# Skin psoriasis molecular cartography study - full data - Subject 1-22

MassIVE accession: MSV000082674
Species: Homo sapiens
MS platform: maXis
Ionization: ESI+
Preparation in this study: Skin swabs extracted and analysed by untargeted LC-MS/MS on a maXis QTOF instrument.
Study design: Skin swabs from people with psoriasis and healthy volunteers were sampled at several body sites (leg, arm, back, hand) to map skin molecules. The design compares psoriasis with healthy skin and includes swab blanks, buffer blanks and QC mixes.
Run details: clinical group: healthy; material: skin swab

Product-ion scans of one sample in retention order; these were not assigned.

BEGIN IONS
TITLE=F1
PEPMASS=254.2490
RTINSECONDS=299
254.2502 100
237.2384 14
81.0716 10
248.0794 10
205.8856 9
224.2295 8
161.0041 7
END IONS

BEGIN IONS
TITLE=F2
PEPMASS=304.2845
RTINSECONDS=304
304.2871 100
268.2657 51
286.2763 31
247.0832 18
288.2876 17
81.0757 15
257.1484 12
190.0479 12
287.1900 11
238.2552 10
285.2844 10
222.9452 9
END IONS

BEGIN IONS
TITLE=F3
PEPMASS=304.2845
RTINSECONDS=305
304.2813 100
262.0564 15
240.2674 10
207.2137 9
262.1795 8
286.1823 8
288.2083 7
285.2358 7
269.2023 7
256.2657 6
268.2672 6
186.1127 5
247.0217 5
256.0246 4
END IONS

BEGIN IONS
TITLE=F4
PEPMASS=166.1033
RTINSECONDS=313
84.9618 100
143.9977 59
162.0097 25
END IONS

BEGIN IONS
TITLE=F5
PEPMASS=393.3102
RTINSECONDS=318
251.1213 100
143.1098 71
141.0969 70
378.1552 58
359.2616 55
391.2090 55
299.9671 54
126.0509 53
259.0445 42
268.2603 40
365.0192 37
241.1247 34
203.0270 29
290.2484 21
END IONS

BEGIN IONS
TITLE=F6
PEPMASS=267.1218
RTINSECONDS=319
119.0480 100
267.1182 58
131.0738 54
137.1359 21
109.1059 20
197.1955 19
93.0714 18
137.0572 18
256.9789 17
243.0371 14
END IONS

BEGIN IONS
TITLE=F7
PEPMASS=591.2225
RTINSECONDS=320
327.1528 100
137.0618 84
247.0590 55
175.0734 40
295.1287 34
196.0733 26
557.3293 25
109.0656 24
138.0607 23
277.2119 22
205.0414 20
495.3045 19
177.0492 18
357.1862 18
END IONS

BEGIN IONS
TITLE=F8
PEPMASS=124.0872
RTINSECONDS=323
124.0854 100
124.0403 63
123.0936 15
123.0075 7
END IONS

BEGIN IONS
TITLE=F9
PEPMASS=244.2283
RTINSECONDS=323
244.2293 100
226.2175 17
169.0834 8
210.0823 3
END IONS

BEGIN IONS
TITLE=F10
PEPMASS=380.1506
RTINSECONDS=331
380.1547 100
119.0514 26
319.1971 21
378.2879 19
282.9917 18
340.2223 17
231.0951 14
195.0892 14
359.2281 13
333.0302 13
249.1475 12
335.9018 12
180.1115 11
312.1406 11
END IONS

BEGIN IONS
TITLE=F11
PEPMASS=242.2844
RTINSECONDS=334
242.2869 100
153.1312 11
121.0948 9
181.0114 6
END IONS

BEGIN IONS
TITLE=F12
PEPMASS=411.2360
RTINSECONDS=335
411.2393 100
201.1535 19
163.1092 18
193.9914 17
120.9960 14
377.2444 14
83.0329 14
176.9758 13
202.0714 13
389.1413 12
409.2548 12
374.1212 11
312.3019 11
360.2560 11
END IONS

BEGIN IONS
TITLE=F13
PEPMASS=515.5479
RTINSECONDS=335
258.2789 100
515.5488 28
259.2726 16
151.0794 8
111.0406 6
231.1723 6
240.2609 5
481.2279 5
133.0860 4
328.3190 4
END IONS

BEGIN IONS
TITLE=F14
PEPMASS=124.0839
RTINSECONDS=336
124.0858 100
124.0430 31
124.1107 8
123.0881 7
END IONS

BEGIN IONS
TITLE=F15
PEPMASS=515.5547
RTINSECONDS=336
258.2809 100
259.2790 23
247.0740 12
513.3526 11
227.1305 11
180.0717 10
260.2944 10
119.0845 10
141.0939 10
319.0491 9
380.1844 9
453.2801 9
376.2232 9
249.1800 8
END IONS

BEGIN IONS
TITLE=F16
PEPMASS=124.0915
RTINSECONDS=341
79.0919 100
END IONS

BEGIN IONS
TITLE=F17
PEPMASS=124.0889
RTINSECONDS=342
124.0854 100
124.0372 64
123.0598 20
124.0585 17
123.0798 11
END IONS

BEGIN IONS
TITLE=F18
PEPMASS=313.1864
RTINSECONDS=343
296.2929 100
85.1044 35
187.1172 28
313.1871 25
254.1477 24
295.1669 19
181.1115 16
293.2100 14
311.1930 14
267.2920 13
213.1215 13
259.2166 11
297.3074 10
159.1179 9
END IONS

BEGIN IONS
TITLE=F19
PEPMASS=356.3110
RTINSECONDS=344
356.3144 100
255.2337 78
313.1867 39
239.1216 18
245.2267 18
315.2957 15
354.3218 14
295.1678 14
133.0144 13
181.1220 13
266.2266 12
281.2531 11
314.2168 11
313.3156 11
END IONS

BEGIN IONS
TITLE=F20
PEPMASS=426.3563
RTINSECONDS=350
426.3529 100
307.2645 56
140.1208 16
135.1134 14
195.1396 12
109.1009 12
176.1487 11
231.1345 11
331.2078 11
308.2663 10
371.2602 9
409.2720 9
424.3534 8
424.2347 8
END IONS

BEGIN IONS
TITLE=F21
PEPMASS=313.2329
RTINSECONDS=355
147.1150 100
291.1302 95
171.0667 93
202.0170 92
279.2556 85
297.2153 72
226.1414 67
311.2540 59
250.1336 56
295.2108 56
295.2708 43
268.1719 34
END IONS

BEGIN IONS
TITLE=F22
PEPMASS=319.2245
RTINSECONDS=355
319.2220 100
301.2097 19
302.2051 15
312.1146 14
206.9865 13
98.0694 13
253.0999 10
301.1814 10
263.2329 9
191.0306 5
316.3114 4
END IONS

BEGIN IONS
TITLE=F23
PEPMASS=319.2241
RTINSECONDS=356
301.2075 100
163.0739 68
194.1311 65
151.1426 64
155.0556 62
160.1058 59
116.0410 52
END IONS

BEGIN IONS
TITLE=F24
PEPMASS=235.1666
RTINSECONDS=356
179.1198 100
86.0973 88
218.1234 80
219.1403 58
133.0141 24
END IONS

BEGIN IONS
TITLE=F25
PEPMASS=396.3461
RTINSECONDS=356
396.3442 100
379.3055 39
307.2632 35
308.2650 32
101.0600 26
379.2763 21
296.3028 21
239.1463 20
240.0898 20
195.0940 16
297.2381 15
141.1667 14
195.2168 13
306.1731 12
END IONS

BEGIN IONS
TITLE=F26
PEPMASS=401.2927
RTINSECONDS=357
296.3090 100
397.2218 58
297.2920 52
260.1761 47
169.0868 46
215.0996 41
389.1675 39
399.3596 39
211.1065 39
306.2144 38
285.3148 36
399.2391 34
319.1993 31
364.3514 30
END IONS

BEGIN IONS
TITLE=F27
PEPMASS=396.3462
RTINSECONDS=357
396.3477 100
307.2616 70
379.3014 49
96.0909 24
296.2965 20
239.1489 19
179.0639 17
378.2732 17
161.1263 16
297.2441 15
367.1720 15
308.2807 15
289.1652 14
283.1575 14
END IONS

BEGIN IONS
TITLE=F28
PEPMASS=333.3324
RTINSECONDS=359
333.3344 100
119.0846 98
212.2397 38
234.8094 22
107.0674 15
214.2383 12
245.0569 11
299.2460 10
173.1265 10
194.9856 10
240.2634 9
281.1534 9
213.2440 9
END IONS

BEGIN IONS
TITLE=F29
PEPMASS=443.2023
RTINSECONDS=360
443.2058 100
190.0009 19
239.0099 16
441.2148 16
169.0267 15
189.1123 15
265.1246 15
159.1132 14
170.0934 14
109.1021 14
191.1291 14
299.2406 12
165.0915 12
227.1264 12
END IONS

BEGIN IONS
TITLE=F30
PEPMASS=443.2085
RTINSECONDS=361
443.2127 100
179.0750 16
363.2319 14
125.0927 14
315.1080 13
184.0234 11
357.2835 11
154.1298 10
275.1974 9
423.3697 8
310.1667 8
185.1316 7
242.1128 5
425.3066 5
END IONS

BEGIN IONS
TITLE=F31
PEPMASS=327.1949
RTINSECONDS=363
310.3102 100
311.3166 41
185.0234 23
161.0518 22
141.0058 18
91.0537 17
195.1373 17
303.2907 17
153.0915 17
179.1413 16
325.1424 16
285.2818 15
309.2791 15
293.3098 14
END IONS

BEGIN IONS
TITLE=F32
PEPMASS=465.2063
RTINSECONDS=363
385.2934 100
386.2962 16
93.0697 13
459.1167 11
295.2373 10
424.3872 9
399.9930 8
278.0936 8
445.2628 8
385.1312 8
326.9469 7
381.1134 7
261.0597 7
261.1801 7
END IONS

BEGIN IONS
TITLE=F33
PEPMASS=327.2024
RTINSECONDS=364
327.2000 100
105.0741 27
307.1756 22
220.1438 20
285.2722 20
123.1164 18
303.0981 17
310.3076 15
311.3248 15
268.2737 12
239.0846 9
309.2413 7
203.0257 6
227.1194 6
END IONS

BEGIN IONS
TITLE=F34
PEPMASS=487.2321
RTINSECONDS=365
487.2330 100
442.1994 23
182.1060 19
359.2013 16
319.2211 16
121.0991 15
175.0025 14
218.9517 13
401.1735 12
411.1802 12
471.3149 12
165.0933 12
485.3268 12
202.0977 12
END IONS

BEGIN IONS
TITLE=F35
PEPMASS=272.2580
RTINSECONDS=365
270.3138 100
254.2460 68
123.0822 60
255.2210 47
139.1074 45
125.0563 40
237.2242 40
237.1392 39
218.1642 34
END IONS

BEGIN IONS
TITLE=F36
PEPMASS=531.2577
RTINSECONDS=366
531.2601 100
165.0902 14
201.1605 11
411.3092 11
183.0209 11
509.9543 11
396.9811 10
247.1664 10
132.1021 10
437.2038 10
515.3341 9
225.1788 9
227.1704 8
286.3101 8
END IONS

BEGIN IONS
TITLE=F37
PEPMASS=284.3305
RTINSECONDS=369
284.3307 100
268.3012 1
END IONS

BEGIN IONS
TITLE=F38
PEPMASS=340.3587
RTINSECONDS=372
340.3601 100
338.3350 17
109.0678 12
185.1224 11
286.1934 11
338.2078 10
149.0229 9
256.9936 8
323.2634 6
305.2391 3
END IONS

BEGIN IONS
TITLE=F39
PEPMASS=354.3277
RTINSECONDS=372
331.3049 100
349.3150 22
77.0045 20
332.3089 17
213.1371 16
293.1429 14
99.0588 14
254.1070 13
285.1955 13
147.0854 12
335.1960 12
313.2914 11
352.3029 11
334.3133 10
END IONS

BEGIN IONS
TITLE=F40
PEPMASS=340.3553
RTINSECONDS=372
340.3560 100
338.3331 14
260.9473 11
319.2539 8
95.0861 8
324.3233 6
313.3272 6
249.0606 6
301.1521 5
279.1226 5
139.1431 5
205.9988 3
END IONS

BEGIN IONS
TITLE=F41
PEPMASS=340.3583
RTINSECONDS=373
340.3559 100
324.3232 23
263.2385 11
237.0677 10
241.1884 10
203.0262 10
138.0618 9
323.2400 8
256.0919 8
181.0538 8
321.2425 8
283.2535 8
189.1240 7
320.2308 7
END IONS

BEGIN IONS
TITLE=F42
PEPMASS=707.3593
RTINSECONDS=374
707.3642 100
587.4084 16
605.4249 11
155.1433 9
544.3706 9
399.2943 8
315.9325 8
341.2037 8
267.1120 8
322.1474 8
243.1393 7
663.3929 7
229.1395 7
359.1438 7
END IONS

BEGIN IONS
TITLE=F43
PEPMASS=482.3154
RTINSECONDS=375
283.2636 100
482.3139 46
284.2659 38
133.0872 22
291.2169 15
244.0856 15
235.1296 13
403.1859 12
445.3086 11
389.1004 10
285.2783 9
129.0874 9
397.1189 9
459.3437 9
END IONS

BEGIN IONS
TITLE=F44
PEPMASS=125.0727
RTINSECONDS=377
125.0757 100
84.9580 44
END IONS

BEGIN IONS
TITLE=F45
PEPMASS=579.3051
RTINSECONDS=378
301.1395 100
369.2454 17
233.1535 15
365.1554 13
319.1544 13
131.1021 12
139.1122 11
517.4398 11
227.1245 11
250.1225 11
385.1607 11
363.2511 11
543.2947 10
422.2152 10
END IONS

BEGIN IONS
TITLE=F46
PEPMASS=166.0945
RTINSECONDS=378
124.0903 100
END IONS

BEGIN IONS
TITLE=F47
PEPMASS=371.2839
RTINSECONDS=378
369.3804 100
283.2627 70
324.3250 49
371.2888 26
171.1036 15
262.1735 15
284.2696 15
369.1611 15
325.3333 15
265.9345 12
289.2750 12
102.0892 12
264.2695 12
361.2536 11
END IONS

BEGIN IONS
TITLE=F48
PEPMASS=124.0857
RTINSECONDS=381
124.0863 100
123.0880 16
124.0351 10
124.2605 4
END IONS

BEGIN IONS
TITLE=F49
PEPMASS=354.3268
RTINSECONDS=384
331.2991 100
313.2938 35
332.3029 28
349.3149 20
123.0570 13
105.0737 12
280.1235 11
209.0518 11
195.0970 11
131.0930 10
247.1718 10
333.3127 8
155.1080 8
339.3596 7
END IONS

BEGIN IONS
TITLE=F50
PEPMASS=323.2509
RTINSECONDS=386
194.0936 100
161.1037 96
227.2078 80
125.0971 77
247.2511 77
306.2455 68
279.1671 57
305.2592 21
END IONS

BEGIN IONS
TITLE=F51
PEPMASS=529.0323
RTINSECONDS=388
529.0319 100
452.9973 49
454.9907 46
527.0385 39
456.9887 14
289.2201 10
117.0934 9
173.0844 9
453.9960 9
278.1204 8
304.2680 8
456.0062 8
229.1896 8
412.9757 8
END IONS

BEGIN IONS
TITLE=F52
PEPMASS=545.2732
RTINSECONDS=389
545.2732 100
233.1190 15
225.1140 14
181.0859 13
195.1329 13
421.2957 12
227.1293 12
487.2800 12
416.2787 11
543.2616 11
375.2355 11
465.3771 11
377.2706 11
407.3289 11
END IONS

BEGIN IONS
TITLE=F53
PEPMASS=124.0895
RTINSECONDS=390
124.0870 100
107.0576 2
END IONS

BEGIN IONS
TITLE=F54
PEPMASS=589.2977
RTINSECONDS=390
589.2973 100
470.3476 14
183.1051 14
135.1238 11
399.2401 10
191.1084 9
276.1946 9
326.1772 8
265.1129 8
277.2166 8
426.3086 8
294.9846 7
587.5441 7
111.0791 7
END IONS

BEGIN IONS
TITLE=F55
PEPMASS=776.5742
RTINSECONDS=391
776.5782 100
177.1098 15
133.0902 8
165.0854 6
334.0471 6
534.3593 5
301.2657 5
459.2924 5
654.3289 5
774.4692 5
372.2404 5
89.0621 5
760.5576 5
773.4843 5
END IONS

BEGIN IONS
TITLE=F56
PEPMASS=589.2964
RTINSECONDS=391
589.2938 100
509.3990 20
197.0852 14
587.1514 14
283.1105 14
89.0625 14
365.2868 12
509.3460 12
97.0997 12
587.3699 11
193.1286 10
281.1870 10
299.2083 10
327.1973 9
END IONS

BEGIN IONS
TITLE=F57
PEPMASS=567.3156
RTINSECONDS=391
487.3635 100
565.3677 27
488.3586 21
393.2817 18
127.0775 16
278.1808 15
264.1929 13
325.2402 12
553.4272 12
289.2161 12
349.9902 12
331.1470 11
227.1581 10
325.2853 10
END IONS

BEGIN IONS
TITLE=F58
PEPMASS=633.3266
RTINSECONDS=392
633.3246 100
513.3735 17
239.0869 8
553.3676 7
309.1250 6
221.1258 5
338.2589 5
265.0984 4
223.1472 4
391.3032 4
311.2931 4
148.0890 4
488.2708 4
195.1391 3
END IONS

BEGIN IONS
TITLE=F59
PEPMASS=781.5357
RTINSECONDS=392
781.5316 100
170.0347 11
177.1104 10
311.2347 10
595.3981 10
693.9942 10
779.4384 10
325.2202 8
499.0122 8
179.0766 8
453.2428 8
778.5826 8
281.1353 8
765.4291 8
END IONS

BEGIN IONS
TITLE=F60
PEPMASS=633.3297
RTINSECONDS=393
633.3260 100
513.3757 13
553.4234 8
550.7316 5
221.1560 5
260.1628 5
413.2690 5
271.1631 4
270.1569 4
514.3781 4
133.0879 4
240.9942 4
441.2666 4
241.0968 4
END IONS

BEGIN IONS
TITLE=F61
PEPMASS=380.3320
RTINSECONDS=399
363.3105 100
195.1192 18
364.3175 16
177.1088 7
133.0855 6
257.2453 4
END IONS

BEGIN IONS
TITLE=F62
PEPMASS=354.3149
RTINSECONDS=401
354.3179 100
331.3035 83
313.2942 19
332.2951 17
352.4002 10
147.0823 9
350.3398 9
99.0638 8
111.1236 8
189.1655 8
307.2635 7
132.0849 7
146.1182 7
274.1113 7
END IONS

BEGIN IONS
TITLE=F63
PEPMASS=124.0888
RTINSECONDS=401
124.0867 100
124.0395 37
END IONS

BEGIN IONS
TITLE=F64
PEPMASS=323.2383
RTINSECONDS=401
98.9835 100
211.1028 31
323.2426 29
321.2454 22
305.2400 17
221.1882 16
238.9440 16
301.0399 16
175.1313 15
169.1191 13
201.1532 12
263.2060 9
287.2688 9
307.2088 8
END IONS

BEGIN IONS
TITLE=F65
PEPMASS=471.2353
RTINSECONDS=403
471.2350 100
195.1242 10
152.1168 7
161.1333 6
177.1084 6
144.0025 6
159.1212 5
453.3233 5
454.3293 5
221.1479 5
339.2421 4
301.0893 4
213.1576 4
317.1798 4
END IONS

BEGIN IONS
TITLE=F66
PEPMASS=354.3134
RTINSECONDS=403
331.3058 100
354.3165 71
117.0735 33
151.0929 20
352.2563 19
272.1567 17
332.3023 15
241.0822 13
147.0783 13
333.2966 13
132.1033 12
313.1924 11
313.2916 11
253.1362 11
END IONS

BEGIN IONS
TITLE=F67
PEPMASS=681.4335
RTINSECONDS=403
681.4352 100
184.0714 21
679.3970 17
351.2566 14
497.3686 8
625.4794 8
375.2715 7
475.3164 7
494.3338 7
353.1660 7
403.2276 7
579.2709 6
613.3472 6
435.1505 6
END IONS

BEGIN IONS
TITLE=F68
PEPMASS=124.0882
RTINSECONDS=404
124.0878 100
107.0703 8
END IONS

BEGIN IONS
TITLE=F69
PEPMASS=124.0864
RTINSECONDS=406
124.0867 100
123.0950 36
124.0390 16
END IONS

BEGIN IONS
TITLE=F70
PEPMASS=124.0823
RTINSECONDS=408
124.0872 100
124.0389 19
123.0897 4
124.1761 2
END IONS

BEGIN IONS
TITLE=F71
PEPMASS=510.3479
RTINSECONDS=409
510.3486 100
311.2959 74
312.2964 31
327.1945 14
244.0827 13
430.3889 12
255.2149 10
223.8868 9
183.1214 7
223.1846 7
217.1914 7
271.1961 7
413.3652 7
453.3445 6
END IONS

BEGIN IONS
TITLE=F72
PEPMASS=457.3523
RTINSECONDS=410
457.3502 100
270.2487 16
103.0530 8
429.3456 6
155.1110 5
196.1118 5
91.0555 5
266.1963 5
439.3724 5
187.1444 4
149.1311 4
147.0635 4
438.3924 4
455.3472 4
END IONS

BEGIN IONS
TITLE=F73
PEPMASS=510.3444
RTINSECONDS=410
311.2946 100
510.3476 47
312.2966 19
495.3412 15
461.1907 14
165.1631 14
295.0885 12
194.9406 12
357.2404 12
430.2115 11
189.1152 10
493.3393 10
93.0685 10
456.3607 10
END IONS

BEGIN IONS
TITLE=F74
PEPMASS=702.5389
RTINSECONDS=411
702.5358 100
133.0853 19
458.3880 8
481.3453 8
559.2969 8
353.2206 7
415.2219 7
457.3450 7
163.1496 7
227.1900 7
109.0803 7
691.9072 7
314.0544 6
335.2257 6
END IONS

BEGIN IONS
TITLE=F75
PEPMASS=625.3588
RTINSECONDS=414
545.4022 100
546.4047 29
622.0304 21
623.0356 9
547.4067 7
END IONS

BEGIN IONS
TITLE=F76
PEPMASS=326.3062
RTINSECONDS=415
137.1340 100
309.2764 79
261.2472 60
273.2584 55
280.2337 54
309.2289 45
111.0773 39
END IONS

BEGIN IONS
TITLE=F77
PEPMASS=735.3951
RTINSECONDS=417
735.3938 100
615.4458 9
655.4999 5
656.4999 5
635.4519 3
616.4557 3
634.4510 3
633.4537 3
733.4755 2
329.3092 2
733.4179 1
83.0879 1
392.2944 1
591.3459 1
END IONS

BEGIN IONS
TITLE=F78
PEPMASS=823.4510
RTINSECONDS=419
823.4442 100
722.5077 13
101.0599 11
821.4737 9
237.1476 9
447.2809 7
743.5511 7
375.2145 7
513.3474 7
470.3233 6
723.4895 6
324.0632 6
339.2870 6
435.3660 6
END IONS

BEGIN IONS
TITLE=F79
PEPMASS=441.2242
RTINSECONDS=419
441.2275 100
151.0939 23
149.0960 14
129.1275 13
290.0464 13
167.9949 12
176.0893 12
109.1021 11
338.1893 10
133.0863 10
421.3600 9
311.3215 8
188.1244 8
425.3776 8
END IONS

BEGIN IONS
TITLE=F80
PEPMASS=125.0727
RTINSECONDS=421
124.0878 100
125.0774 33
124.0352 15
125.0313 6
124.1318 1
END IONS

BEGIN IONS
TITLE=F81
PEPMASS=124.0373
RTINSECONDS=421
124.0860 100
124.0374 24
124.3694 2
END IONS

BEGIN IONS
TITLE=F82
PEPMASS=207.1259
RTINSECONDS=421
207.1224 100
165.1161 25
167.0981 20
162.0977 12
166.0919 5
END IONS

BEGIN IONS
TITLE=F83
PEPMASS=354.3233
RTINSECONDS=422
331.3023 100
332.3113 35
313.2889 20
314.2941 14
97.1016 13
117.0746 12
349.3091 11
335.2964 9
266.2206 8
330.3014 8
99.0937 7
337.3260 5
294.2545 5
165.1051 5
END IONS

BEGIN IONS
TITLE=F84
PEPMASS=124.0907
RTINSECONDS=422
124.0871 100
124.0351 12
123.0843 5
END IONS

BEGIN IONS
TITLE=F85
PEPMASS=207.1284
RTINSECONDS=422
207.1255 100
165.1129 25
148.0893 14
166.0970 12
165.0734 12
END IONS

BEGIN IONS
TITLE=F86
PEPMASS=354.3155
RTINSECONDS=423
331.3029 100
313.2951 36
332.3116 35
95.0180 22
295.2910 18
93.0385 17
350.3117 16
185.1329 13
83.0863 12
118.0723 11
153.1615 10
117.0727 9
101.0596 9
314.2997 9
END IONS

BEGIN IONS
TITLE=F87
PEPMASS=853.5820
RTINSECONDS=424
853.5920 100
808.0002 12
851.5448 9
465.3389 8
117.0947 7
243.1747 6
337.1312 6
300.1443 5
675.9846 5
850.6139 5
597.4252 5
236.1732 5
651.4337 5
320.9309 5
END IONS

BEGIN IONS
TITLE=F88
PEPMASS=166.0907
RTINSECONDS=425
125.0822 100
124.0855 89
END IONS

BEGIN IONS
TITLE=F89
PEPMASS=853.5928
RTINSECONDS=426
853.5837 100
808.9908 14
808.0039 12
849.5101 11
809.0314 9
678.5348 8
203.1842 8
383.3125 8
850.5427 7
463.2737 7
161.1290 7
181.1223 7
247.1866 7
353.2628 7
END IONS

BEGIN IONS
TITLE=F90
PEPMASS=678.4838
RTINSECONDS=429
678.4833 100
269.1575 3
676.4033 3
658.5227 2
95.0506 2
118.0943 2
353.1566 2
675.5314 2
177.1134 2
199.0998 2
640.0012 2
239.2313 2
350.2732 2
676.4672 2
END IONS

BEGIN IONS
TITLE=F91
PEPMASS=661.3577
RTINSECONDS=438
661.3571 100
541.4064 9
542.4111 6
581.4606 5
582.4752 3
371.2255 2
177.1097 2
497.3785 2
581.4012 2
309.1320 1
221.1384 1
659.3997 1
283.1139 1
239.1247 1
END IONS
